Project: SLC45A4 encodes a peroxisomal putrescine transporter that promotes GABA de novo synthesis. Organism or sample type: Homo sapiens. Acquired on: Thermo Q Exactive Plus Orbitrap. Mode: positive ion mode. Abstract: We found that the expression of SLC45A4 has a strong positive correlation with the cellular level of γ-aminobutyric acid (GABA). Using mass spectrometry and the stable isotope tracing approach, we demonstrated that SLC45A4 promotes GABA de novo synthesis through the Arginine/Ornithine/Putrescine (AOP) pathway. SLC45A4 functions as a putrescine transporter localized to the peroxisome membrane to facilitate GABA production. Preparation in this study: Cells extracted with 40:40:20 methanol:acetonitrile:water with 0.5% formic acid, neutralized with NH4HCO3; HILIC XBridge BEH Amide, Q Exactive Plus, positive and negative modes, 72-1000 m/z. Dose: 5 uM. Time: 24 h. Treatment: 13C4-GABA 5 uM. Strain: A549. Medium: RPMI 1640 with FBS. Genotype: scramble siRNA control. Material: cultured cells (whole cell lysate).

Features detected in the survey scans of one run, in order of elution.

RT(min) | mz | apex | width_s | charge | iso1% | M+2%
3.97 | 173.078 | 1.3e5 | 42 | - | - | -
3.97 | 340.996 | 6.5e4 | 33 | - | - | -
3.98 | 154.005 | 1.0e5 | 41 | - | - | -
3.98 | 578.904 | 2.4e5 | 5 | 1 | 26 | -
3.98 | 552.909 | 2.4e5 | 5 | 1 | 15 | -
3.98 | 214.987 | 2.1e5 | 6 | - | - | -
3.98 | 569.936 | 1.4e5 | 5 | - | - | -
3.98 | 535.882 | 9.7e4 | 5 | - | - | -
3.98 | 183.061 | 8.8e4 | 39 | - | - | -
3.98 | 576.909 | 5.2e4 | 9 | - | - | -
3.98 | 256.014 | 4.3e4 | 10 | - | - | -
3.98 | 207.992 | 3.7e4 | 27 | - | - | -
3.98 | 619.881 | 3.4e4 | 3 | - | - | -
3.98 | 355.949 | 3.2e4 | 28 | - | - | -
3.98 | 555.888 | 3.1e4 | 2 | - | - | -
4.00 | 157.974 | 1.0e5 | 32 | - | - | -
4.00 | 163.968 | 8.4e4 | 29 | - | - | -
4.00 | 168.052 | 4.0e4 | 34 | - | - | -
4.01 | 143.995 | 1.1e5 | 39 | - | - | -
4.01 | 223.058 | 7.8e4 | 39 | - | - | -
4.01 | 203.995 | 9.4e4 | 27 | - | - | -
4.01 | 167.055 | 4.9e4 | 37 | - | - | -
4.03 | 323.039 | 1.2e5 | 28 | - | - | -
4.03 | 201.026 | 1.1e5 | 42 | - | - | -
4.03 | 182.026 | 9.9e4 | 44 | - | - | -
4.03 | 139.018 | 6.1e4 | 35 | - | - | -
4.03 | 103.062 | 5.2e4 | 21 | - | - | -
4.03 | 159.970 | 4.1e4 | 30 | - | - | -
4.03 | 186.043 | 3.8e4 | 32 | - | - | -
4.03 | 206.991 | 2.6e5 | 29 | - | - | -
4.03 | 184.045 | 2.2e5 | 37 | - | - | -
4.03 | 104.993 | 2.2e5 | 29 | - | - | -
4.03 | 225.029 | 1.6e5 | 27 | - | - | -
4.03 | 205.993 | 4.5e4 | 29 | - | - | -
4.04 | 242.052 | 8.6e4 | 43 | - | - | -
4.04 | 299.970 | 8.4e4 | 38 | - | - | -
4.04 | 208.075 | 3.8e4 | 35 | - | - | -
4.04 | 206.077 | 2.1e5 | 39 | - | - | -
4.04 | 256.964 | 6.2e4 | 30 | - | - | -
4.04 | 379.993 | 5.5e4 | 36 | - | - | -
4.04 | 169.105 | 4.2e4 | 12 | - | - | -
4.05 | 184.003 | 2.8e5 | 26 | - | - | -
4.05 | 339.017 | 2.0e5 | 29 | 1 | 13 | -
4.05 | 208.990 | 1.7e5 | 28 | - | - | -
4.05 | 158.996 | 9.1e4 | 39 | - | - | -
4.05 | 158.972 | 4.3e4 | 32 | - | - | -
4.05 | 227.069 | 3.5e4 | 37 | - | - | -
4.05 | 178.035 | 3.3e4 | 221 | - | - | -
4.06 | 124.024 | 2.4e5 | 36 | 1 | 14 | 16
4.06 | 142.035 | 1.2e5 | 41 | - | - | -
4.06 | 282.013 | 8.9e4 | 22 | - | - | -
4.06 | 204.016 | 4.7e4 | 35 | - | - | -
4.06 | 240.002 | 3.8e4 | 20 | - | - | -
4.06 | 142.976 | 3.3e4 | 23 | - | - | -
4.06 | 225.072 | 1.9e5 | 38 | - | - | -
4.06 | 97.992 | 4.4e4 | 35 | - | - | -
4.06 | 364.016 | 3.3e4 | 36 | - | - | -
4.07 | 213.970 | 3.4e4 | 38 | - | - | -
4.07 | 167.964 | 3.3e4 | 23 | - | - | -
4.07 | 202.013 | 3.1e4 | 20 | - | - | -
4.08 | 202.056 | 6.2e4 | 38 | - | - | -
4.08 | 325.019 | 3.6e4 | 22 | - | - | -
4.08 | 314.922 | 3.3e4 | 26 | - | - | -
4.08 | 440.002 | 3.1e4 | 21 | - | - | -
4.08 | 255.980 | 1.0e5 | 37 | - | - | -
4.08 | 297.006 | 7.0e4 | 38 | - | - | -
4.08 | 341.991 | 3.9e4 | 20 | - | - | -
4.09 | 189.018 | 3.3e4 | 28 | - | - | -
4.10 | 168.025 | 4.0e4 | 24 | - | - | -
4.11 | 209.052 | 3.3e4 | 17 | - | - | -
4.16 | 238.937 | 5.6e4 | 39 | - | - | -
4.20 | 578.904 | 2.3e5 | 2 | - | - | -
4.20 | 555.907 | 2.2e5 | 2 | - | - | -
4.20 | 540.889 | 1.6e5 | 2 | - | - | -
4.20 | 569.936 | 1.3e5 | 2 | - | - | -
4.20 | 557.915 | 8.9e4 | 2 | - | - | -
4.20 | 538.878 | 8.1e4 | 2 | - | - | -
4.21 | 222.112 | 3.1e4 | 46 | - | - | -
4.22 | 125.071 | 7.6e4 | 149 | - | - | -
4.22 | 88.051 | 6.6e4 | 6 | - | - | -
4.22 | 329.243 | 5.4e4 | 90 | - | - | -
4.22 | 437.345 | 4.2e4 | 64 | - | - | -
4.24 | 338.967 | 1.3e5 | 38 | - | - | -
4.24 | 388.211 | 2.9e5 | 97 | 1 | 26 | -
4.25 | 313.835 | 8.4e4 | 33 | - | - | -
4.27 | 121.124 | 5.1e4 | 6 | - | - | -
4.28 | 416.373 | 9.5e4 | 94 | - | - | -
4.28 | 408.285 | 4.1e4 | 97 | - | - | -
4.28 | 255.118 | 3.2e4 | 15 | - | - | -
4.29 | 293.078 | 5.3e4 | 16 | - | - | -
4.30 | 523.862 | 3.4e4 | 9 | - | - | -
4.30 | 436.341 | 1.4e5 | 68 | - | - | -
4.32 | 323.189 | 3.7e4 | 75 | - | - | -
4.32 | 116.107 | 7.5e4 | 44 | - | - | -
4.32 | 271.096 | 5.6e4 | 14 | - | - | -
4.33 | 313.333 | 1.7e5 | 40 | - | - | -
4.33 | 299.110 | 5.3e4 | 32 | - | - | -
4.34 | 383.203 | 2.3e5 | 70 | - | - | -
4.34 | 233.078 | 5.7e4 | 99 | - | - | -
4.34 | 337.104 | 6.7e4 | 65 | - | - | -
